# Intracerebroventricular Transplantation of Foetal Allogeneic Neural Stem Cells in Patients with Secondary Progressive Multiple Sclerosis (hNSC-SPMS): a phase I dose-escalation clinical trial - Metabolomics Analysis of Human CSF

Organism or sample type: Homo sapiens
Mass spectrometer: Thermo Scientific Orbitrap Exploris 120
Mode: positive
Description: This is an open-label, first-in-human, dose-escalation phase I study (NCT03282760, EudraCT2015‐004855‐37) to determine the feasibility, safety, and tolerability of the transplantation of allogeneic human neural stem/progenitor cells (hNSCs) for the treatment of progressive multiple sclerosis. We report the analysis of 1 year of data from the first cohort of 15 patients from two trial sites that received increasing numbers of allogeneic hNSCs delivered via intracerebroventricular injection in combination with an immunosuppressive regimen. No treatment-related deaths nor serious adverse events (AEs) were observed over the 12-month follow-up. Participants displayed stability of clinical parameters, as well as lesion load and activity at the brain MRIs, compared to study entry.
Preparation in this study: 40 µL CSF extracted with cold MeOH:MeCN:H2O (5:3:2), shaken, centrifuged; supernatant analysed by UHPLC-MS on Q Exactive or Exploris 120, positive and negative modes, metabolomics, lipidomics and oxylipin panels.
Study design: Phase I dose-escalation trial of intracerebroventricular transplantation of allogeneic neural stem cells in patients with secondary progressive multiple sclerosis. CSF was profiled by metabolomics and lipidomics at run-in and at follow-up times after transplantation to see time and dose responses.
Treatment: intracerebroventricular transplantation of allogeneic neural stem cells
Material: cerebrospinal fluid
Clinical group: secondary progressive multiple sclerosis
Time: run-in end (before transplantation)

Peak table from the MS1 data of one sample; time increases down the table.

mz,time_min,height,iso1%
318.2404,2.25,1.9e5,-
505.0870,2.25,9.4e4,39
392.3138,2.25,6.4e4,-
790.2486,2.25,5.6e4,-
433.2978,2.25,4.9e4,-
235.1329,2.26,1.9e5,-
128.1184,2.26,1.5e5,-
101.0711,2.26,7.1e4,-
217.1621,2.26,5.1e4,-
269.1748,2.26,2.1e5,-
257.1148,2.26,1.8e5,-
181.9883,2.26,5.1e4,-
337.0751,2.27,7.8e5,-
298.0817,2.27,5.7e5,-
224.0632,2.27,5.4e5,-
234.1619,2.27,5.0e5,9
299.0793,2.27,4.6e5,-
288.2533,2.27,4.2e5,-
299.0618,2.27,4.1e5,-
159.9691,2.27,2.6e5,-
807.5734,2.27,2.2e5,-
281.0510,2.27,2.0e5,-
307.2479,2.27,1.8e5,-
322.0778,2.27,1.8e5,-
180.9898,2.27,1.4e5,-
338.0739,2.27,1.4e5,-
198.1852,2.27,1.3e5,-
339.0718,2.27,8.6e4,-
324.2746,2.27,8.5e4,-
332.1196,2.27,8.3e4,-
857.5866,2.27,8.0e4,-
352.3210,2.27,7.8e4,-
264.0902,2.27,7.5e4,-
835.6671,2.27,6.9e4,60
807.6353,2.27,6.7e4,-
138.9954,2.27,6.3e4,-
801.0556,2.27,5.4e4,-
756.5519,2.27,5.4e4,-
834.6539,2.27,5.3e4,-
781.5561,2.27,5.1e4,-
139.9633,2.27,4.8e4,-
111.0204,2.27,8.3e5,-
367.2456,2.27,4.7e5,20
327.2531,2.27,1.6e5,19
179.1542,2.27,1.5e5,-
249.1825,2.28,4.8e5,-
227.2005,2.28,2.3e5,-
180.0807,2.28,1.4e5,-
307.1880,2.28,9.3e4,-
772.0784,2.28,7.9e4,-
252.1200,2.28,7.7e4,-
433.0475,2.28,7.6e4,-
285.2035,2.28,2.8e5,-
129.1275,2.28,1.1e5,-
111.5221,2.28,8.3e4,-
912.1980,2.28,7.6e4,79
857.1865,2.28,4.9e4,72
852.2301,2.28,4.9e4,86
415.0367,2.28,4.8e4,-
299.2581,2.29,2.0e5,-
281.2475,2.29,1.1e5,-
361.2327,2.29,9.9e4,-
277.1774,2.29,9.4e4,-
113.0711,2.29,6.7e5,-
83.0605,2.29,5.5e5,-
124.0871,2.29,4.8e5,-
85.0761,2.29,4.7e5,-
316.2247,2.29,3.9e5,17
99.0555,2.29,3.7e5,-
264.0353,2.29,3.3e5,-
294.2428,2.29,3.0e5,15
327.2143,2.29,2.9e5,17
391.0912,2.29,2.6e5,-
140.0819,2.29,2.2e5,-
284.5486,2.29,1.9e5,-
87.0918,2.29,1.4e5,-
126.1027,2.29,1.3e5,-
123.0792,2.29,1.2e5,-
324.3261,2.29,9.0e4,24
163.0978,2.29,8.1e4,-
112.0871,2.29,6.6e4,-
822.0926,2.29,6.5e4,-
122.0714,2.29,6.4e4,-
95.0605,2.29,6.2e4,-
125.0711,2.29,5.5e4,-
179.0927,2.29,5.3e4,-
101.0348,2.29,5.2e4,-
96.0684,2.29,4.7e4,-
186.1852,2.29,4.4e5,-
195.1015,2.29,3.3e5,-
563.0901,2.29,2.8e5,45
199.1692,2.29,2.1e5,-
111.1170,2.29,1.2e5,-
99.0138,2.29,1.1e5,-
110.0715,2.29,1.0e5,-
523.0976,2.29,7.1e4,-
182.0092,2.30,3.9e5,-
350.3054,2.30,1.2e5,-
384.3250,2.30,4.8e4,-
465.1101,2.30,7.1e5,30
